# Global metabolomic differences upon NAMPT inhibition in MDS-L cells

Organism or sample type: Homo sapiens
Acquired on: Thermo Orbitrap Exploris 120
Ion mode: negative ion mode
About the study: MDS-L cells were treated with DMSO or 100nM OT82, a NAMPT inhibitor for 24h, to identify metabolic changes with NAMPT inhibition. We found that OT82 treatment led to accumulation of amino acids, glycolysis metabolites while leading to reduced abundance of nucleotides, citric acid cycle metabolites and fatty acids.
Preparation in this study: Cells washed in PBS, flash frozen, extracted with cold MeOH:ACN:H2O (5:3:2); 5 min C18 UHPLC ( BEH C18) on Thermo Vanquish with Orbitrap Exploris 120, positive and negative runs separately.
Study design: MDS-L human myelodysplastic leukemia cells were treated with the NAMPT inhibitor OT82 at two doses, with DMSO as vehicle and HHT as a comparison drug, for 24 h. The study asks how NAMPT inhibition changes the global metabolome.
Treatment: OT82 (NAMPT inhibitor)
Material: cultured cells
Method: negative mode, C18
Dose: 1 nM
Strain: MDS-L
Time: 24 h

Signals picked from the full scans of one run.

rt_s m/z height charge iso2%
41 198.976 2.2e6 - -
41 268.942 2.2e6 - -
41 446.982 2.0e6 1 -
41 416.954 1.9e6 1 37
41 502.943 1.9e6 1 59
41 252.947 1.6e6 - -
41 488.928 1.5e6 1 76
41 350.945 1.3e6 - -
41 498.957 1.2e6 - -
41 340.916 1.1e6 - -
41 584.947 1.1e6 - -
41 239.077 1.0e6 - -
41 326.901 1.0e6 - -
41 586.944 8.7e5 - -
41 652.934 8.1e5 - -
41 336.948 7.5e5 - -
41 556.915 7.2e5 - -
41 281.982 5.1e5 - -
41 342.931 4.9e5 - -
41 500.953 4.6e5 - -
42 362.982 8.7e6 - -
42 594.975 1.5e6 - -
42 504.923 6.2e5 - -
42 398.875 5.9e5 - -
42 642.905 5.6e5 - -
42 260.910 5.1e5 - -
42 572.910 4.8e5 - -
42 526.988 2.9e6 1 -
42 282.958 2.8e6 - -
42 260.976 1.8e6 - -
42 200.973 7.3e5 - -
42 378.956 6.5e5 - -
42 528.967 6.0e5 - -
42 666.949 5.7e5 - -
42 280.979 7.1e6 - -
42 444.985 5.5e6 - -
42 178.973 3.1e6 - -
42 432.966 1.5e6 - -
42 514.969 8.7e5 - -
42 432.948 8.3e5 - -
42 580.960 7.3e5 - -
42 117.976 6.2e5 - -
42 490.907 5.8e5 - -
43 96.970 1.1e7 - -
43 78.959 1.5e6 - -
43 596.972 5.0e5 - -
43 676.895 4.9e5 - -
43 258.913 1.6e6 - -
43 363.985 8.2e5 - -
43 200.955 6.6e5 - -
43 364.961 1.7e6 - -
44 342.913 4.3e5 - -
44 320.971 6.2e5 - -
44 445.988 5.7e5 - -
45 528.985 1.0e6 - -
45 542.962 4.9e5 - -
45 446.964 9.7e5 1 -
45 402.974 5.3e5 - -
45 514.951 4.8e5 - -
46 99.006 1.4e6 - -
46 608.991 1.6e6 1 -
46 690.994 8.7e5 - -
46 676.978 7.7e5 1 -
46 460.959 6.1e5 - -
46 632.952 5.6e5 - -
46 714.955 4.4e5 - -
47 209.004 4.1e6 - -
47 618.937 4.3e5 - -
47 127.001 2.8e7 1 -
47 305.023 2.6e7 - -
47 373.010 1.4e7 1 -
47 291.007 1.2e7 1 -
47 701.023 2.2e6 - -
47 538.020 1.0e6 - -
47 224.023 7.6e5 - -
47 387.026 2.4e7 1 -
47 469.029 1.6e7 1 3
47 551.032 9.6e6 - -
47 142.020 3.7e6 - -
47 715.039 2.6e6 1 6
47 403.000 1.6e6 - -
47 320.997 9.7e5 - -
47 797.042 7.5e5 - -
47 731.013 6.5e5 - -
47 716.997 5.1e5 - -
48 331.000 1.7e6 1 -
48 687.007 1.0e6 - -
48 248.997 8.5e5 - -
48 537.017 7.2e6 - -
48 345.016 3.9e6 1 -
48 99.006 3.4e6 - -
48 427.019 2.6e6 - -
48 523.001 2.6e6 - -
48 181.009 2.5e6 - -
48 306.026 2.4e6 - -
48 263.012 2.2e6 1 -
48 509.022 1.8e6 1 -
48 552.036 1.7e6 - -
48 413.003 1.5e6 - -
48 656.997 1.5e6 - -
48 567.006 1.4e6 - -
48 739.000 1.2e6 1 -
48 552.991 1.1e6 1 -
48 495.006 1.1e6 - -
48 166.994 8.4e5 - -
48 84.991 8.0e5 - -
48 113.022 7.5e5 - -
48 198.075 5.7e5 - -
48 389.030 5.6e5 - -
48 398.987 5.1e5 - -
48 141.017 8.0e7 - -
48 223.020 1.1e7 - -
48 455.014 9.6e6 1 -
48 633.035 5.2e6 1 -
48 619.020 3.9e6 1 -
48 574.994 1.8e6 - -
48 605.004 1.5e6 - -
48 492.991 1.4e6 1 -
48 212.090 1.3e6 - -
48 130.087 1.0e6 - -
48 821.003 9.2e5 - -
48 143.021 7.4e5 - -
48 888.990 6.0e5 - -
48 903.006 5.5e5 - -
48 591.025 5.5e5 1 -
48 590.989 4.8e5 - -
48 865.029 4.4e5 - -
49 485.003 1.7e6 - -
49 806.987 7.8e5 1 -
49 783.026 6.7e5 - -
49 642.981 1.3e6 1 -
49 649.009 1.1e6 - -
49 396.972 8.6e5 - -
49 634.994 8.6e5 - -
49 410.987 1.3e6 - -
49 470.987 1.2e6 1 -
49 724.984 1.1e6 1 -
49 478.975 9.0e5 - -
50 560.978 1.3e6 1 -
50 388.984 9.4e5 - -
50 546.962 5.0e5 - -
51 156.991 6.6e5 - -
51 316.984 4.6e5 - -
51 328.984 6.7e5 - -
52 246.981 8.9e5 - -
52 314.969 5.1e5 1 -
53 232.966 5.5e5 1 -
54 130.087 8.2e5 1 -
57 126.965 8.6e5 - -
67 234.976 8.8e5 - -
67 217.003 5.2e5 - -
69 83.025 5.1e5 - -
105 235.974 6.0e5 - -
106 261.134 5.5e5 1 -
107 168.989 4.3e6 1 -
107 212.979 2.2e6 1 -
107 353.049 2.1e6 1 5
107 333.091 9.3e6 1 4
107 192.049 7.2e6 1 5
107 289.102 2.1e6 1 5
107 401.079 6.7e5 1 -
107 221.082 1.2e6 - -
108 215.129 6.6e5 1 -
108 214.145 9.8e5 1 -
108 374.222 1.5e6 1 34
108 384.250 6.4e5 1 -
108 241.072 5.9e5 2 -
108 401.241 5.5e5 - -
108 398.266 4.6e5 - -
108 248.080 4.5e6 2 -
108 514.325 4.7e5 1 -
109 487.306 9.6e5 1 32
109 255.088 5.7e5 2 -
109 149.061 1.1e6 1 -
109 161.046 1.1e6 1 -
109 179.057 6.6e5 1 9
109 171.103 5.5e5 1 -
109 273.127 4.9e5 - -
109 431.229 8.1e5 1 -
109 185.118 4.6e5 - -
110 228.161 1.0e6 1 -
110 229.145 5.1e5 1 -
110 362.970 6.0e5 - -
110 318.980 5.7e5 - -
110 315.181 4.8e5 1 -
110 299.044 1.8e6 1 10
110 331.140 5.5e5 1 -
110 317.124 4.9e5 1 -
111 447.134 1.9e6 1 -
111 187.134 1.1e6 1 -
111 243.160 2.1e6 1 -
111 242.176 2.1e7 1 1
111 412.966 8.8e5 1 -
111 207.106 7.5e5 - -
111 368.977 6.6e5 - -
111 310.164 5.0e5 - -
112 300.098 5.4e5 - -
112 276.054 5.2e5 1 25
112 239.078 2.2e7 1 7
112 285.083 9.0e6 1 8
112 299.099 6.4e6 1 2
112 240.077 2.2e6 1 6
112 277.051 1.9e6 1 -
112 286.083 7.9e5 - -
112 221.067 6.9e5 1 -
112 253.144 6.3e5 1 -
112 443.141 5.0e5 - -
112 201.150 4.9e5 1 -
112 275.054 4.6e6 - -
113 103.040 4.8e5 - -
113 207.106 1.3e6 - -
114 129.092 5.2e5 1 -
115 249.150 4.4e5 1 -
115 297.153 8.0e6 1 5
115 265.148 6.8e6 1 4
115 215.165 7.2e5 1 -
115 213.150 1.4e6 1 -
116 311.169 1.9e7 1 5
116 221.121 7.3e6 - -
116 237.098 5.7e5 - -
117 309.174 1.6e6 1 -
117 279.164 8.8e5 1 -
118 353.200 1.2e6 1 -
118 222.125 7.0e5 - -
118 325.184 1.7e7 1 5
118 207.106 1.6e6 - -
118 397.227 5.4e5 1 -
118 293.179 2.3e6 1 5
118 421.227 1.8e6 1 -
118 149.061 5.3e5 1 -
118 143.108 5.5e6 1 -
120 339.200 9.5e6 1 6
120 337.206 5.6e5 1 -
121 293.176 2.7e6 1 -
121 473.283 2.0e6 1 6
121 165.056 2.0e6 1 -
121 808.514 9.4e5 1 -
121 417.211 6.1e5 1 -
121 123.902 5.2e5 - -
121 270.207 8.1e5 1 -
122 489.278 5.1e5 1 -
123 277.145 4.7e5 1 -
123 449.249 6.3e5 2 -
124 215.165 9.3e5 1 -
124 784.514 5.8e5 - -
124 782.498 5.5e5 - -
125 239.060 3.3e6 1 10
125 223.028 1.3e6 1 7
125 240.059 5.2e5 - -
126 834.529 4.7e6 1 16
126 810.529 1.8e6 - -
127 811.533 8.6e5 1 -
127 366.222 5.4e5 - -
127 123.902 4.5e5 - -
127 465.305 8.7e5 1 -
128 239.129 7.2e5 1 -
128 117.929 5.3e5 - -
128 243.197 7.1e5 1 -
129 431.184 2.1e6 1 -
129 207.139 1.6e6 1 -
129 445.200 1.5e6 1 -
129 366.222 7.4e5 - -
129 421.155 6.9e5 1 31
130 473.218 3.1e7 1 5
130 459.202 1.7e7 1 4
130 449.174 4.7e6 1 29
130 467.287 3.4e6 - -
130 365.164 3.0e6 1 12
130 453.271 2.3e6 1 -
130 411.170 1.8e6 - -
130 419.151 1.7e6 1 -
130 446.170 7.2e5 - -
130 357.123 4.3e5 1 13
130 157.123 1.0e7 1 1
130 429.180 9.4e5 1 -
130 487.419 9.2e5 1 -
130 456.203 5.4e5 1 -
130 383.175 5.1e5 1 -
130 571.328 4.7e5 1 -
130 123.902 6.0e5 - -
130 211.134 2.5e6 1 -
130 255.197 8.6e5 1 -
131 389.273 4.9e5 - -
131 255.233 5.4e5 - -
132 375.293 2.7e7 1 -
132 351.203 1.2e7 1 7
132 305.197 6.3e6 1 7
132 117.929 9.1e5 - -
132 352.202 5.3e5 - -
132 618.477 4.8e5 1 -
132 449.294 4.6e5 - -
132 365.218 7.1e6 1 6
132 519.391 2.1e6 1 7
132 313.238 1.4e6 1 -
132 425.185 1.2e6 - -
132 391.306 1.2e6 - -
133 865.502 8.3e5 1 -
133 377.299 5.3e5 - -
133 390.313 9.2e6 - -
133 377.290 8.1e5 - -
133 428.874 5.2e5 - -
133 78.919 6.1e5 - -
133 403.289 4.9e5 1 -
133 315.254 1.4e6 1 -
133 83.050 1.2e6 - -
133 126.965 1.1e6 - -
133 366.222 9.0e5 1 11
134 257.176 1.1e8 1 1
134 389.309 4.2e7 - -
134 134.895 5.9e6 - -
134 563.381 3.3e6 1 5
134 136.892 1.8e6 - -
134 339.179 7.7e5 - -
134 353.164 5.3e5 - -
134 671.380 5.3e5 1 -
134 587.471 6.7e6 1 7
134 313.079 3.0e6 1 11
134 515.359 1.3e6 1 -
134 183.139 1.2e6 1 -
134 127.040 1.1e6 - -
134 325.163 9.5e5 1 -
134 303.181 8.2e5 1 -
134 421.148 6.8e5 1 -
134 135.895 6.4e5 - -
134 665.449 5.8e5 1 -
134 314.077 5.6e5 - -
134 470.261 1.0e6 - -
134 160.936 4.5e5 - -
135 443.242 2.8e6 1 -
135 887.563 5.7e5 1 -
135 112.986 1.7e6 - -
135 171.139 3.5e6 1 -
135 501.435 5.4e5 1 -
136 243.197 8.1e5 1 -
136 82.954 5.6e5 - -
136 123.902 9.4e5 - -
137 341.174 5.0e6 - -
137 885.550 2.0e6 - -
137 445.239 1.0e6 - -
137 468.290 7.9e5 - -
137 271.228 7.1e5 - -
137 132.868 1.3e6 - -
138 366.222 7.8e5 - -
138 265.148 2.3e6 - -
138 311.169 2.3e6 - -
138 367.262 2.2e6 - -
138 343.171 2.0e6 1 -
138 886.553 1.1e6 - -
138 297.153 7.8e5 - -
138 293.179 5.9e5 - -
138 126.965 1.1e6 - -
138 82.954 6.2e5 - -
138 269.212 5.4e5 - -
138 78.919 6.3e5 - -
139 216.854 1.7e6 - -
139 112.986 1.8e6 - -
139 65.015 6.7e5 - -
139 342.178 5.4e5 - -
140 365.265 6.1e6 1 -
140 509.362 2.2e6 - -
140 325.184 2.0e6 - -
140 391.315 1.2e6 - -
140 339.200 1.1e6 1 -
140 407.265 1.0e6 - -
140 525.201 8.8e5 - -
140 366.222 8.3e5 - -
140 248.080 5.3e5 - -
140 417.341 5.2e5 - -
141 185.155 5.8e5 1 -
141 233.155 4.3e5 - -
141 126.965 1.0e6 - -
141 78.919 7.4e5 - -
141 118.933 7.7e5 - -
142 80.917 7.7e5 - -
142 165.041 5.3e5 - -
145 205.160 5.3e6 1 1
145 173.046 7.9e5 - -
145 309.174 5.3e5 - -
147 199.170 1.7e6 1 -
147 529.466 7.9e5 1 -
147 132.868 1.0e6 - -
149 173.046 6.7e5 - -
150 65.015 1.1e6 1 -
154 213.186 5.0e5 1 -
154 80.917 6.7e5 - -
155 132.868 9.6e5 - -
155 695.312 2.0e6 1 10
155 681.296 1.1e6 1 8
155 753.227 8.0e5 1 11
155 671.268 5.8e5 1 38
155 698.287 5.0e5 1 9
156 327.233 5.7e5 1 -
158 123.902 5.7e5 - -
159 127.001 6.1e5 - -
160 173.046 7.7e5 - -
160 118.933 5.6e5 - -
160 65.015 6.9e5 1 -
161 127.001 6.8e5 - -
161 303.233 7.3e5 1 -
161 118.933 4.8e5 - -
